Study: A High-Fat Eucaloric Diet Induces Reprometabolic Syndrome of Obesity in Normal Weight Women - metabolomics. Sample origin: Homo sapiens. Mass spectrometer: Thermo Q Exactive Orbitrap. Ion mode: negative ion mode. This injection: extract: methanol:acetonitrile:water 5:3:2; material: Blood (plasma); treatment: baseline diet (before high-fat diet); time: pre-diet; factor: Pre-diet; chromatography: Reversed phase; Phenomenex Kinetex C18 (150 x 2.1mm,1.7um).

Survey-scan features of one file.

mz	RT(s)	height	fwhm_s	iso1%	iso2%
765.527	177	2.7e5	28	-	-
739.512	177	2.0e5	22	-	-
403.325	177	2.0e5	43	-	-
598.371	177	1.6e5	10	-	-
326.188	177	1.5e5	24	-	-
473.385	177	1.4e5	12	-	-
612.386	177	1.3e5	3	-	-
700.501	177	1.1e5	6	-	-
139.061	177	1.1e5	28	-	-
612.331	177	1.0e5	3	-	-
671.351	177	1.0e5	13	-	-
207.088	177	9.3e4	4	-	-
389.288	177	9.2e4	4	-	-
887.559	177	8.9e4	3	-	-
141.066	177	8.5e4	3	-	-
145.038	177	8.5e4	4	-	-
220.084	177	7.7e4	4	-	-
86.062	177	7.5e4	3	-	-
449.295	177	7.4e4	3	-	-
334.154	177	7.0e4	2	-	-
199.062	177	1.8e5	55	-	-
319.143	177	1.6e5	7	-	-
190.109	177	1.2e5	37	-	-
838.539	177	1.2e5	17	-	-
238.110	177	1.2e5	10	-	-
282.147	177	8.3e4	2	-	-
231.088	177	8.0e4	3	-	-
106.048	177	7.5e4	3	-	-
366.268	177	1.2e5	29	-	-
329.288	178	1.5e5	15	-	-
128.024	178	9.1e4	3	-	-
748.521	178	1.5e5	11	-	-
723.497	178	1.4e5	28	-	-
87.839	178	1.4e5	10	-	-
793.551	178	1.3e5	11	-	-
362.286	178	1.3e5	10	-	-
258.100	178	1.0e5	9	-	-
203.104	178	1.6e5	23	-	-
284.127	178	1.5e5	11	-	-
269.249	178	1.3e5	3	-	-
296.127	178	1.2e5	36	-	-
147.055	178	1.2e5	30	-	-
273.111	178	9.6e4	3	-	-
309.122	178	9.1e4	5	-	-
84.725	178	8.1e4	14	-	-
417.341	179	2.0e5	10	-	-
134.054	179	3.4e5	60	-	-
315.254	179	2.9e5	3	-	-
539.432	179	2.8e5	4	44	-
280.132	179	2.4e5	26	-	-
217.084	179	2.2e5	17	-	-
231.100	179	2.1e5	17	-	-
192.077	179	2.1e5	5	-	-
211.081	179	1.9e5	5	-	-
374.282	179	1.7e5	2	-	-
121.003	179	1.7e5	4	-	-
190.061	179	1.7e5	8	-	-
742.540	179	1.6e5	11	-	-
533.455	179	1.6e5	2	-	-
156.030	179	1.4e5	3	-	-
355.159	179	1.4e5	2	-	-
353.281	179	1.3e5	1	-	-
339.265	179	1.2e5	2	-	-
213.097	179	1.1e5	12	-	-
186.066	179	9.8e4	2	-	-
228.108	179	9.3e4	5	-	-
185.065	179	8.9e4	7	-	-
337.236	179	1.9e5	4	-	-
100.039	179	1.8e5	58	-	-
65.060	179	1.7e5	2	-	-
886.554	179	1.6e5	17	-	-
162.086	179	1.3e5	26	-	-
256.132	179	1.2e5	15	-	-
295.143	179	1.1e5	4	-	-
126.066	179	9.7e4	3	-	-
861.550	180	1.3e5	21	-	-
128.034	180	2.0e5	15	-	-
192.088	180	1.5e5	4	-	-
180.033	180	2.3e5	29	-	-
87.007	180	1.4e5	41	-	-
116.914	180	9.6e4	6	-	-
349.236	181	3.7e5	3	-	-
381.174	181	2.7e5	2	-	-
67.950	181	2.3e5	2	-	-
585.487	181	2.2e5	2	-	-
400.297	181	2.0e5	2	-	-
84.019	181	1.9e5	11	-	-
341.270	181	1.8e5	3	-	-
116.893	181	1.6e5	11	-	-
117.931	181	1.4e5	37	-	-
415.308	181	1.1e5	1	-	-
340.203	181	1.0e5	13	-	-
755.642	181	1.8e5	2	66	-
363.252	181	1.6e5	4	-	-
379.297	181	1.5e5	3	-	-
178.072	181	1.5e5	47	-	-
317.226	181	1.4e5	3	-	-
93.019	182	7.5e4	4	-	-
674.485	182	1.7e5	15	-	-
473.385	182	9.8e4	16	-	-
242.176	182	8.7e4	2	-	-
533.352	182	2.8e5	33	40	-
699.497	182	2.2e5	17	44	-
232.084	182	1.4e5	30	-	-
84.021	182	1.3e5	19	-	-
890.465	182	1.3e5	12	-	-
389.284	182	1.0e5	9	-	-
838.540	182	1.0e5	3	-	-
100.003	182	1.0e5	9	-	-
259.095	182	9.7e4	23	-	-
742.540	182	8.7e4	3	-	-
258.100	182	8.5e4	4	-	-
84.725	182	8.0e4	2	-	-
124.058	182	7.8e4	2	-	-
580.361	183	8.3e4	4	-	-
137.939	183	9.5e4	2	-	-
299.099	183	8.0e4	8	-	-
178.081	183	7.0e4	6	-	-
265.148	184	3.3e5	24	-	-
140.045	184	2.9e5	93	-	-
245.116	184	1.2e5	35	-	-
206.068	184	1.1e5	20	-	-
389.336	184	1.0e5	9	-	-
111.038	184	8.1e4	6	-	-
612.386	184	7.9e4	2	-	-
96.044	184	7.5e4	2	-	-
117.931	184	1.1e5	21	-	-
113.071	184	8.1e4	3	-	-
215.057	184	7.1e4	2	-	-
256.095	184	1.3e5	42	-	-
280.096	184	9.1e4	3	-	-
92.013	184	8.7e4	5	-	-
209.083	184	7.1e4	2	-	-
217.120	184	6.9e4	2	-	-
131.009	186	2.4e5	8	-	-
159.999	186	8.4e4	3	-	-
140.009	186	7.5e4	3	-	-
106.028	186	1.2e5	3	-	-
285.083	186	1.1e5	25	-	-
273.111	186	7.0e4	4	-	-
251.105	186	3.8e5	15	-	-
224.094	186	3.7e5	26	-	-
278.116	186	2.8e5	24	-	-
242.116	186	2.7e5	4	-	-
255.100	186	2.2e5	29	-	-
282.111	186	1.9e5	18	-	-
317.127	186	1.4e5	42	-	-
80.000	186	1.4e5	2	-	-
320.138	186	1.2e5	44	-	-
284.127	186	1.1e5	25	-	-
130.027	186	1.1e5	6	-	-
204.052	186	1.1e5	7	-	-
309.122	186	9.9e4	9	-	-
148.087	186	9.0e4	8	-	-
211.081	186	8.4e4	4	-	-
216.052	186	7.6e4	2	-	-
66.016	186	7.6e4	8	-	-
159.050	186	7.3e4	4	-	-
243.100	187	3.8e5	18	-	-
228.100	187	3.4e5	45	-	-
254.116	187	3.2e5	29	-	-
297.153	187	3.1e5	25	-	-
189.089	187	2.3e5	23	-	-
122.054	187	1.9e5	28	-	-
164.057	187	1.7e5	42	-	-
267.100	187	1.6e5	23	-	-
240.089	187	1.5e5	16	-	-
294.111	187	1.2e5	16	-	-
263.105	187	1.2e5	16	-	-
236.094	187	1.1e5	35	-	-
213.053	187	1.0e5	4	-	-
189.097	187	9.8e4	16	-	-
280.095	187	9.3e4	6	-	-
116.931	187	3.8e5	6	-	-
151.025	187	1.3e5	2	-	-
213.078	187	1.2e5	20	-	-
270.111	187	1.6e5	16	-	-
116.893	187	1.6e5	14	-	-
244.084	187	1.4e5	31	-	-
362.286	187	1.2e5	15	-	-
139.014	187	8.3e4	5	-	-
137.939	187	8.2e4	7	-	-
155.045	187	6.4e4	7	-	-
185.070	188	1.0e5	15	-	-
76.986	188	8.3e4	3	-	-
217.854	188	7.8e4	3	-	-
539.432	188	9.3e4	2	-	-
258.100	189	7.9e4	3	-	-
186.066	189	7.4e4	4	-	-
598.371	189	1.2e5	20	-	-
838.539	189	8.0e4	3	-	-
580.360	189	6.8e4	6	-	-
161.913	189	6.6e4	2	-	-
114.948	189	6.2e4	3	-	-
221.121	189	1.0e5	15	-	-
238.110	190	1.1e5	12	-	-
124.058	190	7.9e4	3	-	-
228.108	190	8.2e4	6	-	-
175.081	190	7.7e4	5	-	-
175.073	190	6.6e4	4	-	-
168.031	190	8.3e4	2	-	-
211.098	190	6.9e4	2	-	-
425.364	191	1.1e5	3	-	-
187.037	191	7.2e4	3	-	-
295.143	191	8.9e4	4	-	-
241.084	191	2.8e5	49	-	-
135.944	191	1.9e5	33	-	-
183.042	191	7.9e4	3	-	-
671.351	191	7.5e4	3	-	-
109.998	191	6.2e4	2	-	-
164.065	192	1.7e5	36	-	-
701.595	192	9.7e4	15	-	-
107.011	192	8.4e4	2	-	-
100.925	192	8.1e4	3	-	-
144.922	192	7.5e4	6	-	-
160.025	192	6.9e4	4	-	-
129.054	192	6.7e4	2	-	-
116.934	193	1.1e5	25	-	-
217.854	193	1.0e5	4	-	-
657.335	193	1.2e5	17	-	-
159.942	193	7.0e4	7	-	-
212.077	194	7.9e4	6	-	-
280.095	194	6.8e4	2	-	-
295.264	195	1.3e5	3	-	-
116.914	195	7.9e4	9	-	-
168.056	195	5.7e4	2	-	-
344.138	195	1.1e5	15	-	-
267.119	195	7.6e4	5	-	-
148.087	195	6.7e4	3	-	-
295.106	195	6.2e4	2	-	-
91.012	195	7.8e4	5	-	-
306.122	196	1.1e5	14	-	-
330.123	196	1.0e5	6	-	-
295.143	196	9.9e4	6	-	-
154.025	196	8.9e4	2	-	-
128.009	196	8.9e4	3	-	-
309.122	196	8.8e4	4	-	-
323.138	196	8.7e4	4	-	-
152.009	196	8.5e4	2	-	-
220.084	196	7.9e4	5	-	-
129.019	196	7.4e4	7	-	-
242.080	196	6.5e4	2	-	-
211.081	197	9.5e4	5	-	-
228.108	197	9.1e4	4	-	-
110.023	197	7.5e4	3	-	-
209.083	197	6.8e4	2	-	-
256.132	197	8.3e4	7	-	-
100.925	197	6.9e4	3	-	-
534.355	198	1.1e5	3	-	-
334.154	198	8.3e4	4	-	-
114.948	198	6.8e4	6	-	-
207.088	198	6.7e4	5	-	-
217.854	198	8.5e4	3	-	-
158.059	198	6.3e4	4	-	-
294.122	199	6.5e4	2	-	-
113.071	199	6.5e4	3	-	-
340.203	199	8.7e4	6	-	-
140.985	199	7.0e4	5	-	-
139.014	199	1.1e5	9	-	-
98.011	200	1.5e5	6	-	-
79.016	200	1.3e5	6	-	-
129.019	200	1.2e5	6	-	-
146.022	200	1.0e5	4	-	-
128.009	200	9.8e4	6	-	-
109.014	200	9.0e4	8	-	-
109.022	200	8.8e4	5	-	-
92.013	200	6.7e4	4	-	-
108.040	200	6.6e4	2	-	-
157.015	201	1.4e5	6	-	-
199.037	201	1.3e5	3	-	-
229.048	201	1.2e5	9	-	-
137.009	201	1.2e5	3	-	-
254.080	201	1.1e5	12	-	-
214.037	201	9.4e4	3	-	-
180.041	201	9.2e4	6	-	-
151.070	201	8.8e4	4	-	-
129.032	201	8.6e4	3	-	-
137.071	201	6.7e4	3	-	-
159.942	201	6.3e4	2	-	-
116.923	201	3.7e5	11	-	-
190.061	201	8.7e4	5	-	-
245.116	201	7.7e4	3	-	-
267.111	202	1.9e5	11	-	-
281.127	202	1.7e5	28	-	-
346.154	202	1.1e5	7	-	-
116.893	202	9.4e4	7	-	-
147.074	202	7.8e4	6	-	-
83.026	202	6.9e4	3	-	-
154.040	203	1.5e5	49	-	-
290.116	203	1.4e5	55	-	-
152.082	203	1.0e5	9	-	-
674.485	203	7.5e4	1	-	-
176.065	203	6.8e4	3	-	-
106.010	203	1.7e5	30	-	-
203.057	203	1.7e5	55	-	-
210.042	203	1.1e5	2	-	-
66.016	203	8.5e4	18	-	-
224.057	203	7.3e4	3	-	-
106.051	203	9.7e4	7	-	-
593.479	203	8.9e4	4	-	-
107.046	203	8.1e4	3	-	-
174.933	203	7.6e4	2	-	-
240.108	203	6.7e4	5	-	-
213.097	204	8.0e4	7	-	-
147.055	204	9.5e4	6	-	-
211.081	204	8.3e4	4	-	-
217.120	204	8.2e4	5	-	-
256.236	204	6.8e4	2	-	-
180.033	205	1.1e5	5	-	-
176.065	205	8.5e4	2	-	-
110.023	205	8.7e4	7	-	-
106.070	205	1.5e5	8	-	-
276.100	206	2.2e5	47	-	-
190.061	206	1.2e5	6	-	-
245.116	206	8.2e4	7	-	-
186.066	206	7.7e4	5	-	-
207.088	206	6.1e4	2	-	-
158.059	206	6.8e4	4	-	-
495.406	206	9.8e4	2	-	-
76.986	207	7.6e4	7	-	-
128.009	207	1.0e5	6	-	-
174.030	207	9.3e4	4	-	-
159.941	207	5.9e4	5	-	-
185.065	207	1.2e5	32	-	-
180.041	207	7.6e4	5	-	-
159.999	208	1.7e5	16	-	-
160.087	208	1.0e5	15	-	-
250.085	208	2.5e5	39	-	-
218.068	208	1.4e5	40	-	-
294.111	208	1.1e5	22	-	-
266.080	208	8.0e4	4	-	-
159.041	208	7.1e4	3	-	-
139.061	208	6.7e4	2	-	-
173.065	208	3.2e5	19	-	-
93.027	208	2.1e5	20	-	-
265.096	208	1.6e5	19	-	-
295.143	208	9.9e4	6	-	-
259.095	208	9.7e4	8	-	-
200.077	208	9.6e4	9	-	-
163.098	208	8.1e4	8	-	-
128.034	209	7.5e4	11	-	-
789.528	209	7.5e4	3	-	-
312.172	209	9.6e4	9	-	-
379.252	209	3.1e5	3	-	-
351.252	209	1.2e5	2	-	-
149.035	209	1.1e5	34	-	-
187.081	210	3.7e5	33	-	-
293.127	210	3.2e5	3	-	-
305.127	210	3.0e5	2	-	-
181.051	210	3.0e5	31	-	-
114.008	210	2.6e5	12	-	-
291.112	210	2.4e5	22	-	-
249.089	210	2.3e5	36	-	-
208.062	210	2.2e5	18	-	-
253.096	210	2.2e5	6	-	-
199.081	210	2.2e5	12	-	-
222.078	210	2.2e5	29	-	-
195.067	210	2.1e5	20	-	-
108.032	210	2.1e5	37	-	-
235.074	210	2.0e5	19	-	-
226.073	210	2.0e5	55	-	-
332.138	210	1.9e5	8	-	-
253.084	210	1.9e5	19	-	-
303.111	210	1.5e5	20	-	-
318.122	210	1.3e5	26	-	-
319.143	210	1.3e5	13	-	-
244.084	210	1.2e5	15	-	-
306.122	210	1.2e5	15	-	-
92.013	210	9.3e4	6	-	-
175.081	210	8.8e4	2	-	-
137.071	210	8.6e4	7	-	-
206.068	210	8.4e4	8	-	-
105.027	210	8.3e4	4	-	-
214.084	210	1.9e5	16	-	-
180.032	210	9.7e4	5	-	-
309.122	210	8.2e4	9	-	-
309.280	210	3.8e5	3	-	-
229.048	211	1.4e5	2	-	-
310.284	211	8.5e4	2	-	-
155.001	211	7.5e4	3	-	-
212.077	212	1.0e5	29	-	-
166.015	212	9.2e4	3	-	-
284.127	212	7.4e4	2	-	-
180.033	212	1.2e5	3	-	-
116.893	212	8.1e4	5	-	-
285.083	212	7.4e4	2	-	-
128.010	212	1.5e5	15	-	-
169.015	212	9.9e4	3	-	-
179.057	213	2.8e5	51	-	-
106.010	213	1.7e5	22	-	-
129.032	213	1.0e5	9	-	-
151.070	213	7.5e4	6	-	-
207.042	213	9.7e4	3	-	-
190.109	213	8.5e4	3	-	-
74.023	213	7.8e4	3	-	-
167.020	214	3.8e5	3	-	-
140.009	214	3.2e5	2	-	-
98.011	214	2.8e5	2	-	-
204.052	214	2.7e5	4	-	-
165.004	214	2.4e5	2	-	-
